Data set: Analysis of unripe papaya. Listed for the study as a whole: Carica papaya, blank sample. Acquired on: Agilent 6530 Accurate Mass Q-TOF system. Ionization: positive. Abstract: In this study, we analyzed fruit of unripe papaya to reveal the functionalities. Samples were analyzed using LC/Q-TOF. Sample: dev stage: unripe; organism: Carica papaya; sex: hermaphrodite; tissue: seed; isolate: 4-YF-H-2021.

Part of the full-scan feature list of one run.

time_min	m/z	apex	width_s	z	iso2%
19.60	165.135	1.9e3	9	-	-
19.61	184.022	1.7e3	5	-	-
19.63	368.055	1.9e3	4	-	-
19.64	185.112	3.1e3	10	-	-
19.66	223.985	1.5e3	1	-	-
19.66	108.073	1.5e3	14	-	-
19.67	182.963	1.4e3	2	-	-
19.70	152.034	1.2e3	5	-	-
19.73	198.937	1.6e3	1	-	-
19.76	185.110	1.3e3	5	-	-
19.79	152.034	1.4e3	7	-	-
19.79	475.351	1.4e3	2	-	-
19.85	182.967	1.3e3	4	-	-
19.88	198.937	1.3e3	16	-	-
19.89	223.986	2.0e3	28	-	-
19.95	209.079	1.6e3	5	-	-
20.02	198.939	1.3e3	3	-	-
20.04	198.936	1.5e3	6	-	-
20.05	309.224	2.9e3	13	-	-
20.07	129.052	1.7e3	11	-	-
20.07	128.021	1.3e3	2	-	-
20.12	224.182	2.3e3	9	1	-
20.16	143.000	2.4e3	218	-	-
20.17	182.970	1.3e3	2	-	-
20.18	158.966	1.5e3	2	-	-
20.20	238.176	2.0e3	4	-	-
20.23	152.035	1.6e3	10	-	-
20.24	182.967	1.3e3	11	-	-
20.24	198.939	1.3e3	12	-	-
20.30	223.986	2.0e3	31	-	-
20.34	129.052	2.4e3	19	-	-
20.34	475.348	1.7e3	17	-	-
20.36	198.938	1.3e3	25	-	-
20.44	149.951	1.6e3	61	-	-
20.44	183.076	2.8e3	6	-	-
20.48	129.051	1.3e3	7	-	-
20.53	238.178	2.1e3	22	2	-
20.56	183.082	1.2e3	2	-	-
20.57	184.111	1.2e3	14	-	-
20.59	183.090	1.2e3	2	-	-
20.60	130.065	1.5e3	4	-	-
20.61	176.069	3.2e3	5	-	-
20.67	223.986	2.0e3	12	-	-
20.68	200.127	1.3e3	4	-	-
20.68	183.097	1.7e3	7	-	-
20.71	182.970	1.3e3	3	-	-
20.73	211.167	1.4e3	6	-	-
20.74	158.968	1.6e3	2	-	-
20.79	184.113	1.3e3	7	-	-
20.80	152.037	1.2e3	11	-	-
20.83	238.179	1.6e3	7	-	-
20.83	182.969	1.4e3	9	-	-
20.83	475.353	1.4e3	8	-	-
20.88	342.262	3.1e3	5	1	-
20.89	168.048	3.6e3	65	-	-
20.90	158.964	1.9e3	10	-	-
20.93	184.114	1.2e3	12	-	-
20.96	354.203	1.7e3	4	-	-
20.98	182.972	1.3e3	6	-	-
20.99	149.951	1.5e3	47	-	-
20.99	128.023	1.3e3	47	-	-
21.01	255.936	1.2e3	11	-	-
21.04	182.967	1.2e3	7	-	-
21.04	184.115	1.3e3	2	-	-
21.04	152.034	1.2e3	3	-	-
21.06	122.962	1.6e3	18	-	-
21.06	158.968	1.5e3	4	-	-
21.10	238.178	1.5e3	18	2	-
21.13	107.071	1.3e3	2	-	-
21.19	152.035	1.2e3	16	-	-
21.21	128.023	1.3e3	13	-	-
21.22	238.178	1.5e3	6	2	-
21.22	182.966	1.3e3	5	-	-
21.26	238.176	1.4e3	3	-	-
21.27	255.936	1.6e3	19	-	-
21.28	111.009	2.2e3	102	-	-
21.34	158.965	1.9e3	37	-	-
21.36	107.069	1.6e3	21	-	-
21.37	182.966	1.3e3	1	-	-
21.39	198.937	1.5e3	27	-	-
21.45	182.969	1.3e3	5	-	-
21.46	152.035	1.2e3	10	-	-
21.47	239.962	1.3e3	6	-	-
21.49	112.006	2.0e3	118	-	-
21.50	238.178	1.5e3	26	-	-
21.57	128.023	1.3e3	24	-	-
21.58	163.072	1.2e3	7	-	-
21.60	239.125	1.3e3	4	-	-
21.64	230.172	1.4e3	4	-	-
21.67	152.036	1.2e3	14	-	-
21.68	223.987	2.3e3	72	-	-
21.68	182.966	1.6e3	7	-	-
21.81	238.177	1.2e3	8	-	-
21.83	158.965	1.7e3	14	-	-
21.84	344.217	1.6e3	3	-	-
21.85	404.240	1.3e3	4	-	-
21.86	182.965	1.3e3	3	-	-
21.89	198.938	1.3e3	17	-	-
21.90	216.193	2.0e3	4	-	-
21.92	182.968	1.4e3	5	-	-
21.92	152.035	1.2e3	13	-	-
22.00	198.936	1.3e3	3	-	-
22.00	115.074	1.5e3	10	-	-
22.08	111.042	2.3e3	12	-	-
22.10	239.125	1.3e3	1	-	-
22.12	122.963	1.3e3	41	-	-
22.13	238.179	1.2e3	8	-	-
22.15	182.968	1.5e3	3	-	-
22.17	239.129	1.3e3	2	-	-
22.18	198.939	1.4e3	4	-	-
22.22	223.986	2.5e3	25	-	-
22.22	239.125	1.4e3	2	-	-
22.23	182.964	1.3e3	2	-	-
22.28	122.963	1.2e3	5	-	-
22.29	239.129	1.9e3	4	-	-
22.31	223.988	1.6e3	2	-	-
22.34	223.985	2.1e3	3	-	-
22.37	121.051	2.4e3	1	-	-
22.40	239.129	1.6e3	6	-	-
22.43	246.242	3.4e3	4	1	-
22.44	158.967	1.7e3	7	-	-
22.45	198.940	1.4e3	8	-	-
22.45	163.073	1.9e3	27	-	-
22.46	149.951	1.4e3	41	-	-
22.47	128.023	1.2e3	17	-	-
22.48	111.009	1.7e3	3	-	-
22.49	182.969	1.2e3	4	-	-
22.51	125.985	3.6e3	202	-	-
22.51	239.127	1.4e3	3	-	-
22.51	158.969	1.3e3	2	-	-
22.51	158.964	1.4e3	6	-	-
22.54	152.035	1.3e3	21	-	-
22.55	182.966	1.2e3	2	-	-
22.56	168.049	2.5e3	33	-	-
22.58	223.986	2.2e3	40	-	-
22.58	142.999	2.2e3	105	-	-
22.59	122.963	1.3e3	30	-	-
22.60	158.963	1.2e3	2	-	-
22.62	171.146	1.4e3	6	-	-
22.66	182.968	1.2e3	6	-	-
22.67	66.019	1.3e3	4	-	-
22.70	163.073	2.1e3	16	-	-
22.72	182.964	1.5e3	2	-	-
22.75	158.967	1.3e3	6	-	-
22.79	244.192	1.3e3	2	-	-
22.84	492.327	2.1e3	4	-	-
22.85	158.964	1.5e3	5	-	-
22.86	239.126	2.0e3	20	-	-
22.94	158.965	1.5e3	9	-	-
22.94	244.190	1.9e3	3	-	-
23.00	198.939	1.2e3	1	-	-
23.00	182.969	1.2e3	3	-	-
23.02	239.128	1.7e3	2	-	-
23.03	171.147	1.2e3	3	-	-
23.03	198.936	1.3e3	2	-	-
23.04	182.966	1.3e3	2	-	-
23.07	198.938	1.3e3	19	-	-
23.09	239.127	2.5e3	9	-	-
23.13	158.967	1.5e3	7	-	-
23.15	191.161	1.5e3	5	-	-
23.17	182.969	1.2e3	5	-	-
23.17	359.144	2.0e3	4	-	-
23.20	223.987	2.0e3	15	-	-
23.21	158.965	1.5e3	23	-	-
23.29	168.048	2.8e3	83	-	-
23.29	182.971	1.2e3	2	-	-
23.30	112.005	2.0e3	29	-	-
23.30	214.177	1.9e3	13	-	-
23.33	142.999	2.1e3	79	-	-
23.36	115.074	1.5e3	5	-	-
23.38	182.966	1.3e3	6	-	-
23.39	489.327	1.8e3	5	1	-
23.41	223.986	2.1e3	38	-	-
23.42	128.021	1.5e3	14	-	-
23.47	173.151	1.4e3	6	-	-
23.49	192.165	2.2e3	6	-	-
23.50	255.936	1.2e3	34	-	-
23.53	158.963	1.4e3	6	-	-
23.54	164.076	1.4e3	6	-	-
23.57	182.968	1.3e3	8	-	-
23.66	221.071	2.0e3	9	-	-
23.69	299.179	1.8e3	6	-	-
23.71	163.036	2.4e3	8	-	-
23.79	182.967	1.4e3	5	-	-
23.80	158.968	1.3e3	8	-	-
23.86	121.051	1.5e3	1	-	-
23.89	256.154	1.9e3	6	-	-
23.89	182.971	1.4e3	4	-	-
23.91	291.180	2.0e3	6	-	-
23.91	223.989	1.7e3	3	-	-
23.91	241.134	1.3e3	6	-	-
23.91	163.176	3.7e3	4	-	-
23.91	308.206	3.3e3	5	-	-
23.92	198.937	1.3e3	46	-	-
23.93	171.148	1.3e3	7	-	-
23.97	191.162	1.4e3	4	-	-
24.00	182.966	1.2e3	2	-	-
24.00	163.175	3.9e3	6	-	-
24.01	239.249	2.2e3	1	-	-
24.02	223.986	1.9e3	19	-	-
24.04	152.037	1.3e3	3	-	-
24.07	142.999	2.4e3	124	-	-
24.08	112.004	1.7e3	3	-	-
24.08	182.964	1.2e3	4	-	-
24.13	182.967	1.5e3	2	-	-
24.15	262.111	3.0e3	2	-	-
24.18	343.292	1.9e3	3	1	-
24.21	198.937	1.3e3	5	-	-
24.22	112.006	1.9e3	19	-	-
24.22	263.115	1.3e3	4	-	-
24.23	123.043	4.0e3	7	-	-
24.24	240.248	1.6e3	1	-	-
24.24	205.140	1.5e3	2	-	-
24.24	307.100	3.5e3	6	-	-
24.24	57.034	1.3e3	5	-	-
24.26	278.084	2.0e3	9	-	-
24.26	323.077	1.5e3	6	-	-
24.26	105.032	1.5e3	8	-	-
24.26	339.049	1.2e3	3	-	-
24.26	308.104	1.3e3	5	-	-
24.27	152.035	1.3e3	14	-	-
24.27	256.152	4.1e3	6	-	-
24.27	240.249	1.5e3	3	-	-
24.27	279.079	1.5e3	8	-	-
24.31	128.022	1.4e3	33	-	-
24.34	223.985	1.8e3	10	-	-
24.39	158.967	1.3e3	8	-	-
24.40	223.170	1.3e3	4	-	-
24.41	182.965	1.3e3	6	-	-
24.41	112.005	1.4e3	3	-	-
24.42	198.937	1.2e3	18	-	-
24.43	199.178	2.8e3	5	-	-
24.45	239.250	1.3e3	3	-	-
24.50	262.110	1.8e3	18	-	-
24.56	152.035	1.5e3	39	-	-
24.59	223.986	1.9e3	12	-	-
24.60	277.082	1.8e3	8	-	-
24.62	168.048	2.6e3	69	-	-
24.63	158.966	1.4e3	6	-	-
24.63	107.069	1.2e3	7	-	-
24.64	225.193	1.9e3	5	-	-
24.67	182.965	1.3e3	2	-	-
24.68	111.009	2.1e3	23	-	-
24.70	277.080	1.8e3	8	-	-
24.70	286.269	1.4e3	1	-	-
24.71	128.022	1.2e3	15	-	-
24.75	266.149	1.7e3	14	-	-
24.75	158.965	1.3e3	15	-	-
24.76	250.175	3.0e3	17	-	-
24.77	182.966	1.3e3	7	-	-
24.79	301.282	2.6e3	3	-	-
24.84	128.022	1.2e3	11	-	-
24.85	277.082	1.5e3	27	-	-
24.86	237.111	1.4e3	2	-	-
24.86	223.986	2.3e3	27	-	-
24.87	193.146	1.4e3	4	-	-
24.91	198.937	1.4e3	19	-	-
24.92	112.006	1.8e3	30	-	-
24.92	254.138	1.6e3	2	-	-
24.93	318.294	1.2e3	3	-	-
24.95	254.136	2.2e3	5	-	-
24.95	115.074	1.3e3	9	-	-
24.95	182.966	1.3e3	8	-	-
24.99	277.078	1.3e3	2	-	-
25.00	112.004	1.4e3	3	-	-
25.00	182.968	1.4e3	11	-	-
25.04	478.331	1.2e3	7	-	-
25.08	111.009	1.9e3	17	-	-
25.09	112.006	1.8e3	45	-	-
25.12	198.938	1.2e3	7	-	-
25.13	128.024	1.2e3	5	-	-
25.16	240.129	2.0e3	35	-	-
25.17	152.035	1.3e3	12	-	-
25.22	223.986	2.0e3	40	-	-
25.22	270.168	1.4e3	20	-	-
25.26	387.175	2.2e3	5	-	-
25.26	277.080	1.2e3	4	-	-
25.28	164.077	1.5e3	11	-	-
25.30	158.966	1.3e3	14	-	-
25.31	116.078	1.4e3	4	-	-
25.32	128.022	1.4e3	42	-	-
25.33	238.112	3.0e3	7	-	-
25.33	259.092	1.4e3	5	-	-
25.34	182.966	1.4e3	9	-	-
25.39	205.139	1.8e3	4	-	-
25.40	277.083	1.3e3	5	-	-
25.41	198.938	1.2e3	39	-	-
25.41	267.191	1.4e3	4	-	-
25.43	117.090	1.7e3	27	-	-
25.44	184.131	2.0e3	6	-	-
25.45	250.204	1.2e3	1	-	-
25.46	489.326	1.4e3	6	1	-
25.46	182.965	1.3e3	4	-	-
25.48	489.329	1.3e3	4	-	-
25.48	266.229	1.3e3	5	-	-
25.53	219.184	4.0e3	6	1	-
25.53	237.109	2.1e3	6	-	-
25.56	237.113	1.5e3	3	-	-
25.58	182.968	1.2e3	4	-	-
25.61	240.128	1.7e3	4	-	-
25.62	200.233	1.9e3	5	-	-
25.62	107.070	1.2e3	22	-	-
25.63	288.286	1.3e3	4	-	-
25.64	237.112	1.7e3	12	-	-
25.66	302.265	1.5e3	5	-	-
25.66	270.169	1.5e3	5	-	-
25.67	460.323	3.4e3	8	1	-
25.68	267.193	2.8e3	5	-	-
25.68	228.194	1.8e3	9	-	-
25.70	240.129	1.5e3	8	-	-
25.71	270.165	1.3e3	2	-	-
25.73	158.969	1.2e3	9	-	-
25.73	316.282	2.3e3	4	-	-
25.73	205.143	1.3e3	7	-	-
25.78	168.049	2.6e3	35	-	-
25.79	115.076	1.3e3	5	-	-
25.80	223.987	1.7e3	17	-	-
25.81	228.195	1.8e3	3	-	-
25.81	240.131	1.6e3	13	-	-
25.81	114.091	1.4e3	6	-	-
25.83	258.242	3.2e3	4	-	-
25.83	270.168	1.3e3	5	-	-
25.83	164.077	1.3e3	13	-	-
25.85	111.009	2.0e3	49	-	-
25.86	141.957	3.9e3	18	-	-
25.87	125.985	3.0e3	18	-	-
25.87	460.321	1.9e3	8	-	-
25.87	171.147	1.4e3	24	-	-
25.89	112.006	1.6e3	18	-	-
25.91	152.035	1.3e3	9	-	-
25.91	153.032	1.2e3	9	-	-
25.92	228.193	1.7e3	9	-	-
25.95	225.194	2.9e3	2	-	-
25.97	205.141	1.3e3	10	-	-
25.98	240.129	1.4e3	4	-	-
25.98	182.966	1.3e3	8	-	-
26.00	237.112	1.3e3	4	-	-
26.00	316.281	2.7e3	4	-	-
26.00	128.021	1.2e3	4	-	-
26.03	261.083	2.7e3	2	-	-
26.03	163.114	3.8e3	2	-	-
26.03	168.033	2.2e3	2	-	-
26.04	111.995	1.7e3	2	-	-
26.05	111.009	1.4e3	8	-	-
26.06	158.151	1.2e3	2	-	-
26.06	214.250	3.5e3	7	-	-
26.07	182.061	3.3e3	6	-	-
26.07	127.023	3.5e3	8	-	-
26.07	147.064	1.4e3	5	-	-
26.07	268.123	1.3e3	3	-	-
26.08	430.200	1.3e3	3	-	-
26.08	141.957	3.1e3	8	-	-
26.08	168.048	2.2e3	4	-	-
26.08	514.244	2.1e3	6	-	-
26.09	432.230	3.5e3	7	-	-
26.09	494.249	1.5e3	4	1	-
26.10	369.165	3.0e3	5	1	-
26.10	281.098	2.8e3	6	-	-
26.10	117.090	1.2e3	8	-	-
26.10	430.203	1.5e3	4	-	-
26.10	179.123	1.2e3	3	-	-
26.11	129.052	1.3e3	5	-	-
26.11	427.133	2.0e3	6	-	-
26.12	142.999	1.7e3	8	-	-
26.13	125.985	3.0e3	8	-	-
26.14	84.959	2.5e3	8	-	-
26.14	168.048	2.6e3	3	-	-
26.14	107.070	1.2e3	8	-	-
26.15	163.130	3.9e3	8	-	-
26.15	112.006	1.8e3	8	-	-
26.15	171.146	1.3e3	8	-	-
26.20	223.987	1.6e3	1	-	-
26.20	214.249	1.3e3	5	-	-
26.20	97.967	1.3e3	3	-	-
26.21	141.957	3.3e3	108	-	-
26.22	219.173	1.8e3	5	-	-
26.23	409.157	2.2e3	7	-	-
26.24	223.985	1.5e3	2	-	-
26.24	205.141	1.5e3	8	-	-
26.25	168.048	2.7e3	95	-	-
26.26	204.136	2.7e3	6	-	-
26.26	117.090	1.3e3	7	-	-
26.26	128.021	1.2e3	7	-	-
26.27	172.167	2.1e3	5	-	-
26.27	59.053	1.2e3	2	-	-
26.28	127.022	4.1e3	200	-	-
26.28	111.009	1.9e3	42	-	-
26.29	261.107	3.6e3	115	-	-
26.32	171.146	1.4e3	10	-	-
26.36	223.987	2.0e3	18	-	-
26.40	125.985	3.2e3	109	-	-
26.41	205.137	1.6e3	9	-	-
26.43	228.265	2.8e3	8	-	-
26.44	171.146	1.6e3	10	-	-
26.45	240.129	1.4e3	36	-	-
26.46	198.938	1.2e3	21	-	-
26.47	371.321	2.1e3	3	1	-
26.49	228.192	1.7e3	15	-	-
26.49	205.141	1.3e3	5	-	-
26.54	409.157	2.6e3	5	-	-
